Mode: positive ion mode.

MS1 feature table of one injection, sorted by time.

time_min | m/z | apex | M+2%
17.48 | 601.543 | 9.6e1 | -
17.48 | 494.472 | 6.3e1 | -
17.49 | 702.679 | 1.2e2 | -
17.49 | 615.560 | 9.5e1 | -
17.49 | 587.533 | 8.6e1 | -
17.49 | 521.477 | 6.1e1 | -
17.49 | 542.494 | 4.6e1 | -
17.49 | 147.937 | 3.2e1 | -
17.50 | 524.518 | 1.1e2 | -
17.50 | 603.559 | 1.1e2 | -
17.50 | 546.507 | 9.8e1 | -
17.50 | 756.727 | 5.3e1 | -
17.50 | 539.540 | 8.8e1 | -
17.50 | 714.695 | 8.1e1 | -
17.50 | 495.483 | 3.5e1 | -
17.50 | 796.783 | 3.3e1 | -
17.51 | 647.637 | 1.2e2 | -
17.51 | 704.700 | 1.1e2 | -
17.51 | 496.485 | 7.7e1 | -
17.51 | 724.697 | 6.3e1 | -
17.52 | 716.687 | 1.0e2 | -
17.52 | 657.599 | 9.1e1 | -
17.52 | 512.525 | 9.0e1 | -
17.52 | 720.704 | 8.0e1 | -
17.52 | 557.472 | 6.2e1 | -
17.52 | 742.522 | 5.7e1 | -
17.52 | 443.340 | 4.4e1 | -
17.52 | 765.740 | 2.8e1 | -
17.53 | 692.707 | 1.0e2 | -
17.53 | 586.545 | 9.9e1 | -
17.53 | 553.547 | 9.7e1 | -
17.53 | 520.489 | 8.9e1 | -
17.53 | 713.664 | 4.8e1 | -
17.53 | 486.277 | 3.2e1 | -
17.53 | 136.025 | 2.9e1 | -
17.54 | 101.072 | 1.2e2 | -
17.54 | 677.666 | 1.1e2 | -
17.54 | 561.517 | 7.0e1 | -
17.54 | 719.699 | 6.7e1 | -
17.54 | 612.633 | 6.4e1 | -
17.54 | 509.472 | 4.0e1 | -
17.55 | 522.504 | 1.2e2 | -
17.55 | 526.538 | 1.1e2 | -
17.55 | 671.631 | 8.6e1 | -
17.55 | 523.496 | 6.6e1 | -
17.55 | 558.500 | 6.3e1 | -
17.55 | 531.452 | 5.7e1 | -
17.55 | 756.736 | 4.9e1 | -
17.55 | 747.717 | 4.5e1 | -
17.55 | 786.789 | 4.0e1 | -
17.55 | 493.442 | 3.2e1 | -
17.55 | 631.593 | 1.2e2 | -
17.55 | 716.700 | 9.8e1 | -
17.55 | 535.497 | 6.7e1 | -
17.55 | 518.480 | 5.6e1 | -
17.55 | 422.345 | 3.8e1 | -
17.56 | 694.698 | 1.2e2 | -
17.56 | 651.640 | 1.2e2 | -
17.56 | 508.488 | 9.3e1 | -
17.56 | 149.939 | 2.8e1 | -
17.56 | 763.543 | 2.7e1 | -
17.57 | 556.571 | 7.1e1 | -
17.57 | 653.689 | 5.8e1 | -
17.57 | 407.338 | 2.5e1 | -
17.58 | 579.559 | 1.0e2 | -
17.58 | 560.528 | 1.0e2 | -
17.58 | 615.567 | 8.0e1 | -
17.58 | 482.476 | 4.9e1 | -
17.59 | 655.626 | 7.2e1 | -
17.59 | 146.988 | 7.2e1 | -
17.59 | 710.704 | 7.1e1 | -
17.60 | 645.600 | 1.0e2 | -
17.61 | 129.993 | 3.7e1 | -
17.61 | 766.741 | 3.7e1 | -
17.61 | 480.467 | 3.1e1 | -
17.62 | 702.676 | 8.5e1 | -
17.63 | 690.673 | 9.9e1 | -
17.63 | 730.713 | 7.7e1 | -
17.63 | 870.797 | 5.4e1 | -
17.64 | 401.939 | 4.4e1 | -
17.65 | 802.794 | 8.9e1 | -
17.65 | 575.519 | 8.7e1 | -
17.65 | 520.502 | 6.4e1 | -
17.65 | 877.874 | 6.1e1 | -
17.65 | 1278.731 | 4.1e1 | -
17.66 | 1314.778 | 9.1e1 | -
17.66 | 510.494 | 7.6e1 | -
17.66 | 525.518 | 6.1e1 | -
17.66 | 1518.753 | 5.2e1 | -
17.66 | 668.637 | 9.9e1 | -
17.66 | 1246.768 | 8.8e1 | -
17.66 | 938.786 | 5.9e1 | -
17.66 | 715.655 | 5.2e1 | -
17.66 | 1236.758 | 2.2e1 | -
17.67 | 1178.795 | 1.2e2 | -
17.67 | 633.607 | 1.2e2 | -
17.67 | 570.593 | 5.2e1 | -
17.68 | 744.738 | 5.6e1 | -
17.68 | 498.503 | 4.8e1 | -
17.68 | 604.889 | 2.5e1 | -
